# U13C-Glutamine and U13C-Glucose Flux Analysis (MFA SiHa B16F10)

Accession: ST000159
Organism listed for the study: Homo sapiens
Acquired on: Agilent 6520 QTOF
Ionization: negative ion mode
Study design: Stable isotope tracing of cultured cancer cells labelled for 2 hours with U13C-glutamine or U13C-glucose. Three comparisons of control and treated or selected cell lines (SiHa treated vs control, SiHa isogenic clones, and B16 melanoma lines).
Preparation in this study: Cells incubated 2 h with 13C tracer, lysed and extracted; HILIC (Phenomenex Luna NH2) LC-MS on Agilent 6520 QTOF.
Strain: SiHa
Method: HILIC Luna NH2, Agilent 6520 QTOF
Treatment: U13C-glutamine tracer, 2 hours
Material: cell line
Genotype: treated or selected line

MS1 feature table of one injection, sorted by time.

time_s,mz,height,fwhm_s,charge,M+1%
117,388.136,1.2e3,18,-,-
117,214.916,1.2e3,9,-,-
117,449.285,1.1e3,30,-,-
118,274.053,2.2e3,20,-,-
118,285.049,1.9e3,19,-,-
118,318.147,1.7e3,13,-,-
118,291.102,1.7e3,23,-,-
118,331.102,1.3e3,21,-,-
118,377.188,1.3e3,12,-,-
118,463.271,1.0e3,16,1,44
119,210.926,2.2e3,9,-,-
119,288.909,2.0e3,19,-,-
119,310.902,2.0e3,19,1,26
119,234.923,1.9e3,22,-,-
119,318.150,1.5e3,19,-,-
119,391.276,1.5e3,7,-,-
119,288.068,1.5e3,22,-,-
119,263.011,1.5e3,5,-,-
119,432.257,1.2e3,16,-,-
120,306.072,1.6e3,28,-,-
120,192.070,1.5e3,44,-,-
120,416.268,1.5e3,11,-,-
121,233.925,2.6e3,17,-,-
121,211.073,1.3e3,17,-,-
121,364.889,1.0e3,15,-,-
122,176.982,2.0e3,33,-,-
122,61.989,9.8e2,38,-,-
123,432.263,1.6e3,32,-,-
123,261.128,1.3e3,25,-,-
123,489.290,1.2e3,31,-,-
123,377.181,1.0e3,7,-,-
123,196.995,1.0e3,25,-,-
124,304.064,1.7e3,24,-,-
124,448.264,1.2e3,26,-,-
125,138.940,1.1e3,24,-,-
125,214.913,9.8e2,15,-,-
126,254.908,1.1e3,22,-,-
127,416.274,1.5e3,8,-,-
127,404.231,1.3e3,14,-,-
127,250.074,1.2e3,13,-,-
127,607.379,1.1e3,38,-,-
129,461.287,1.4e3,20,-,-
129,270.880,1.3e3,17,-,-
129,361.187,1.3e3,30,-,-
129,176.929,1.2e3,39,-,-
129,334.138,1.2e3,9,-,-
130,246.940,1.2e3,14,-,-
131,141.017,3.0e3,39,-,-
131,233.048,1.4e3,11,-,-
131,433.284,1.4e3,13,-,-
132,168.963,2.2e3,27,-,-
132,249.033,1.5e3,10,-,-
133,421.150,1.2e3,9,-,-
133,304.169,1.1e3,34,-,-
133,344.173,1.0e3,19,-,-
134,463.281,1.2e3,17,-,-
134,388.149,1.1e3,12,-,-
135,343.171,2.7e3,31,-,-
135,447.281,1.3e3,12,-,-
135,413.195,1.3e3,13,-,-
136,582.358,1.5e3,24,-,-
137,415.307,2.2e3,21,-,-
137,461.291,1.6e3,7,-,-
138,281.110,9.8e2,23,-,-
140,283.033,1.9e3,6,-,-
140,416.277,1.2e3,9,-,-
141,219.175,2.7e3,23,1,21
143,219.044,1.6e3,6,-,-
143,601.236,1.3e3,21,-,-
143,152.931,1.1e3,31,-,-
143,421.145,1.1e3,11,-,-
144,123.012,1.4e3,19,-,-
145,281.248,2.2e3,31,-,-
145,150.934,1.7e3,26,-,-
145,401.326,1.3e3,13,-,-
146,370.129,2.8e3,21,-,-
146,389.302,2.6e3,27,-,-
146,793.309,2.1e3,17,1,60
146,247.046,1.1e3,15,-,-
147,389.307,2.3e3,15,-,-
148,289.083,3.3e3,24,-,-
148,443.134,1.6e3,7,-,-
148,417.327,1.4e3,13,-,-
148,715.598,1.1e3,21,1,67
148,635.215,1.0e3,19,-,-
149,477.356,3.1e3,14,-,-
149,701.589,3.0e3,12,1,52
149,641.571,2.9e3,16,1,60
149,405.301,2.2e3,22,1,42
149,682.589,1.6e3,16,-,-
149,617.481,1.5e3,12,1,56
150,653.532,1.7e3,20,1,39
150,479.177,1.6e3,17,-,-
150,1041.041,1.6e3,105,-,-
150,286.100,1.2e3,24,-,-
151,212.079,2.1e3,13,-,-
151,297.048,1.9e3,11,-,-
151,677.548,1.9e3,17,1,70
151,533.391,1.6e3,9,-,-
151,166.043,1.6e3,8,-,-
151,479.370,1.5e3,24,-,-
151,224.028,1.5e3,15,-,-
151,203.055,1.2e3,24,-,-
151,91.023,1.2e3,13,-,-
151,473.380,1.1e3,11,-,-
152,93.034,2.8e3,13,-,-
152,551.346,2.2e3,12,-,-
152,219.046,1.6e3,10,-,-
152,225.025,1.3e3,11,-,-
152,611.361,9.9e2,18,-,-
153,235.181,2.9e3,12,-,-
153,240.060,2.7e3,10,-,-
153,272.103,2.0e3,16,-,-
153,280.978,1.4e3,7,-,-
153,684.597,1.2e3,17,-,-
153,345.110,9.8e2,8,-,-
154,982.998,3.3e3,16,-,-
154,233.153,3.2e3,10,1,28
154,958.973,1.5e3,20,-,-
154,727.993,1.5e3,26,-,-
154,367.239,1.5e3,5,-,-
154,466.156,1.1e3,8,-,-
154,237.093,1.0e3,24,-,-
155,940.004,1.3e3,19,-,-
155,278.175,1.0e3,9,-,-
156,289.067,3.1e3,4,-,-
156,171.137,1.3e3,31,-,-
156,602.346,1.2e3,16,-,-
156,578.350,1.1e3,14,-,-
156,393.288,1.0e3,19,-,-
157,492.344,2.3e3,13,1,46
157,564.355,1.5e3,13,1,55
157,296.082,1.3e3,17,-,-
157,332.272,1.3e3,28,-,-
157,602.338,1.2e3,11,-,-
157,315.204,9.9e2,12,-,-
158,480.313,1.9e3,13,-,-
158,409.239,1.7e3,20,1,28
158,541.344,9.9e2,12,-,-
159,552.337,3.3e3,17,1,38
159,392.291,2.8e3,27,-,-
159,538.348,2.2e3,15,-,-
159,604.358,1.2e3,11,-,-
159,508.339,1.2e3,13,1,40
160,581.364,3.2e3,14,-,-
160,584.363,3.0e3,13,1,33
160,356.103,2.5e3,14,1,20
160,506.330,1.5e3,14,-,-
160,594.388,1.3e3,9,-,-
160,437.264,1.1e3,8,-,-
161,134.047,3.2e3,18,-,-
161,556.330,3.2e3,15,1,37
161,484.132,2.6e3,12,1,35
161,540.353,2.1e3,13,-,-
161,494.355,1.6e3,11,-,-
161,592.360,1.4e3,14,-,-
161,607.416,1.1e3,14,-,-
161,306.077,1.0e3,20,-,-
162,594.380,1.6e3,10,-,-
162,435.253,1.4e3,17,-,-
162,608.397,1.2e3,17,-,-
163,296.085,1.3e3,9,-,-
163,944.940,1.0e3,14,-,-
164,165.077,1.1e3,7,-,-
165,994.937,1.1e3,21,-,-
166,471.080,1.8e3,49,-,-
166,473.094,1.3e3,40,-,-
166,374.142,1.0e3,14,-,-
167,219.043,1.8e3,5,-,-
167,731.534,1.2e3,9,-,-
167,203.052,1.1e3,41,-,-
168,292.891,1.2e3,35,-,-
168,258.921,1.0e3,25,-,-
169,284.038,1.7e3,29,-,-
169,319.005,1.0e3,36,-,-
169,336.897,9.9e2,38,-,-
170,148.990,1.9e3,12,-,-
170,363.018,1.5e3,29,-,-
171,146.026,1.4e3,4,-,-
171,401.130,1.3e3,17,-,-
171,218.038,1.2e3,21,-,-
172,219.041,1.8e3,7,-,-
172,247.051,1.3e3,20,-,-
173,277.073,1.4e3,19,-,-
173,554.157,1.2e3,6,-,-
175,377.270,1.3e3,8,-,-
175,413.128,1.2e3,22,-,-
175,177.040,1.2e3,30,-,-
176,473.279,2.4e3,16,-,-
176,349.241,1.2e3,5,-,-
176,375.138,1.1e3,27,-,-
177,588.439,2.7e3,20,1,33
177,360.008,1.3e3,47,-,-
177,255.088,9.9e2,43,-,-
178,719.532,2.1e3,17,1,49
178,439.276,1.1e3,20,-,-
179,746.550,2.0e3,11,-,-
179,659.512,1.9e3,20,1,52
179,775.559,1.3e3,21,-,-
179,433.137,1.3e3,17,-,-
180,841.505,2.4e3,15,1,53
180,395.248,2.0e3,20,1,29
180,469.285,1.1e3,14,-,-
181,337.206,2.8e3,15,-,-
181,351.221,2.5e3,18,-,-
181,381.230,2.3e3,15,-,-
181,737.529,1.2e3,17,-,-
181,112.051,1.0e3,57,-,-
182,321.210,2.1e3,16,-,-
182,685.527,2.0e3,24,-,-
182,219.044,1.8e3,19,-,-
182,335.224,1.5e3,14,-,-
182,181.193,1.1e3,43,-,-
182,177.044,1.1e3,34,-,-
182,468.305,1.0e3,26,-,-
183,843.517,3.3e3,18,1,57
183,425.256,2.1e3,14,-,-
183,337.096,1.1e3,40,-,-
183,281.107,1.1e3,16,-,-
184,818.509,2.7e3,19,-,-
184,439.271,1.3e3,16,-,-
184,869.531,1.3e3,11,-,-
184,174.958,1.1e3,11,-,-
185,397.227,1.6e3,15,-,-
185,263.097,1.5e3,38,-,-
185,323.192,1.4e3,15,-,-
185,526.289,1.2e3,14,-,-
186,353.203,2.2e3,17,-,-
186,309.174,2.0e3,12,-,-
186,323.187,1.5e3,11,-,-
186,358.956,1.4e3,46,-,-
186,272.099,1.2e3,10,-,-
187,118.981,1.7e3,53,-,-
187,526.296,1.6e3,18,-,-
187,694.500,1.5e3,20,-,-
187,502.290,1.2e3,18,-,-
187,767.488,1.1e3,23,1,62
187,686.529,1.0e3,21,-,-
188,250.144,1.3e3,9,-,-
188,363.017,1.1e3,34,-,-
188,389.308,1.1e3,4,-,-
189,279.163,2.5e3,17,-,-
189,349.206,1.9e3,12,-,-
189,463.303,1.8e3,21,-,-
189,401.129,1.5e3,13,-,-
189,524.281,1.5e3,19,-,-
189,720.513,1.2e3,8,1,57
190,462.300,3.1e3,17,-,-
190,500.278,3.0e3,17,1,39
190,660.842,1.9e3,16,1,32
190,744.493,1.4e3,24,-,-
190,150.933,1.2e3,37,-,-
191,309.171,1.9e3,7,-,-
191,362.010,1.2e3,45,-,-
191,602.451,1.1e3,12,-,-
192,769.503,2.7e3,37,1,58
192,275.107,1.4e3,24,-,-
193,743.486,2.5e3,21,-,-
193,298.990,2.0e3,32,-,-
193,719.498,1.9e3,4,-,-
193,837.546,1.2e3,19,-,-
194,277.073,2.1e3,20,-,-
194,481.307,1.7e3,25,1,30
194,341.122,1.3e3,30,-,-
194,177.040,1.0e3,7,-,-
195,554.159,2.0e3,30,-,-
195,452.278,1.6e3,22,-,-
196,216.037,3.4e3,106,-,-
196,556.169,2.4e3,43,-,-
196,309.101,2.2e3,27,-,-
197,298.989,2.7e3,28,-,-
197,836.547,2.3e3,20,-,-
197,749.553,2.1e3,17,-,-
197,401.124,1.7e3,7,-,-
197,848.551,1.6e3,26,-,-
197,750.544,1.0e3,9,-,-
198,786.530,1.7e3,24,1,48
198,218.040,1.4e3,28,-,-
198,400.122,1.1e3,14,-,-
198,251.129,1.0e3,13,-,-
198,174.954,9.9e2,7,-,-
199,862.563,1.8e3,22,1,64
199,247.058,1.8e3,30,-,-
199,413.127,1.3e3,17,-,-
199,218.036,1.2e3,11,-,-
199,281.107,1.1e3,40,-,-
200,148.991,2.4e3,64,-,-
200,284.037,2.2e3,29,-,-
200,847.548,2.0e3,28,-,-
200,187.041,1.7e3,39,-,-
200,390.269,1.3e3,19,-,-
200,249.077,1.1e3,5,-,-
201,297.152,3.2e3,14,-,-
201,338.113,1.6e3,31,-,-
202,280.980,2.2e3,41,-,-
202,372.137,1.7e3,43,-,-
202,413.131,1.4e3,52,-,-
202,912.577,1.1e3,22,-,-
202,232.927,1.1e3,13,-,-
203,316.119,1.1e3,26,-,-
204,282.033,3.2e3,103,-,-
204,717.470,2.1e3,27,-,-
204,239.075,2.1e3,14,-,-
204,738.517,1.7e3,37,-,-
204,277.078,1.4e3,9,-,-
204,275.165,1.2e3,14,-,-
204,317.000,1.1e3,16,-,-
204,360.011,1.0e3,9,-,-
205,823.545,3.2e3,27,1,59
205,388.252,3.0e3,16,-,-
205,737.529,3.0e3,33,-,-
205,401.121,1.5e3,9,-,-
205,767.498,1.1e3,19,-,-
206,617.473,2.6e3,27,-,-
206,785.531,1.3e3,21,-,-
207,811.546,2.0e3,20,-,-
207,849.557,1.0e3,32,1,71
208,359.120,2.4e3,51,-,-
208,759.532,2.1e3,17,-,-
208,812.545,1.7e3,27,-,-
208,638.450,1.1e3,19,-,-
209,765.553,2.3e3,25,-,-
209,642.485,1.6e3,22,-,-
209,739.530,1.5e3,25,-,-
209,307.083,1.4e3,29,-,-
209,223.101,1.3e3,19,-,-
209,718.478,1.2e3,39,-,-
209,275.104,1.1e3,44,-,-
210,289.058,1.6e3,14,-,-
210,777.567,1.3e3,20,-,-
210,218.039,1.3e3,6,-,-
210,693.464,1.1e3,10,-,-
211,400.127,1.0e3,12,-,-
212,863.593,1.1e3,15,-,-
212,143.104,1.0e3,6,-,-
213,207.134,2.7e3,9,-,-
214,333.278,1.8e3,21,-,-
214,337.310,1.3e3,16,-,-
214,733.517,1.3e3,9,-,-
215,509.310,2.8e3,22,-,-
215,760.507,1.7e3,17,-,-
215,289.062,1.6e3,10,-,-
215,334.148,1.3e3,11,-,-
215,861.608,1.0e3,17,-,-
216,401.127,2.2e3,57,-,-
216,331.263,2.2e3,25,1,28
216,341.122,1.8e3,24,-,-
216,338.114,1.6e3,25,-,-
216,358.241,1.2e3,27,-,-
216,308.191,1.1e3,9,-,-
216,493.322,1.0e3,20,-,-
216,669.451,9.9e2,11,1,53
217,207.137,3.0e3,22,-,-
217,701.553,1.1e3,18,-,-
218,787.548,1.6e3,26,-,-
218,308.186,1.1e3,16,-,-
218,496.346,1.1e3,4,-,-
218,340.121,1.1e3,11,-,-
219,311.289,2.2e3,8,-,-
219,295.262,1.3e3,18,-,-
220,230.996,2.2e3,16,-,-
220,280.238,1.7e3,8,-,-
221,825.560,2.3e3,24,-,-
221,483.296,2.2e3,19,1,45
221,304.236,2.0e3,19,-,-
221,242.079,2.0e3,24,-,-
221,377.233,1.9e3,16,-,-
221,485.313,1.8e3,15,-,-
221,226.076,1.2e3,19,-,-
221,61.989,1.2e3,33,-,-
221,380.251,1.1e3,6,-,-
221,795.533,9.9e2,14,-,-
222,801.556,3.2e3,45,-,-
222,508.299,2.4e3,21,-,-
222,495.344,1.9e3,22,-,-
222,834.643,1.9e3,23,-,-
222,861.618,1.4e3,23,-,-
222,496.277,1.3e3,17,1,44
222,733.505,1.3e3,12,-,-
222,339.318,9.8e2,19,-,-
223,365.341,2.1e3,18,-,-
223,282.153,1.4e3,16,-,-
223,714.507,1.4e3,32,-,-
223,183.075,1.2e3,51,-,-
224,311.292,2.3e3,20,-,-
224,163.059,1.2e3,8,-,-
224,600.233,1.1e3,35,-,-
224,218.037,1.1e3,6,-,-
224,308.266,1.1e3,8,-,-
224,339.325,9.8e2,24,-,-
225,459.293,1.7e3,18,1,31
225,366.343,1.1e3,12,-,-
225,249.073,9.8e2,17,-,-
226,791.533,1.6e3,37,-,-
226,241.076,1.5e3,24,-,-
226,277.079,1.5e3,14,-,-
227,377.238,2.2e3,20,-,-
228,465.327,2.3e3,10,-,-
228,240.069,1.6e3,18,-,-
228,277.217,1.5e3,17,-,-
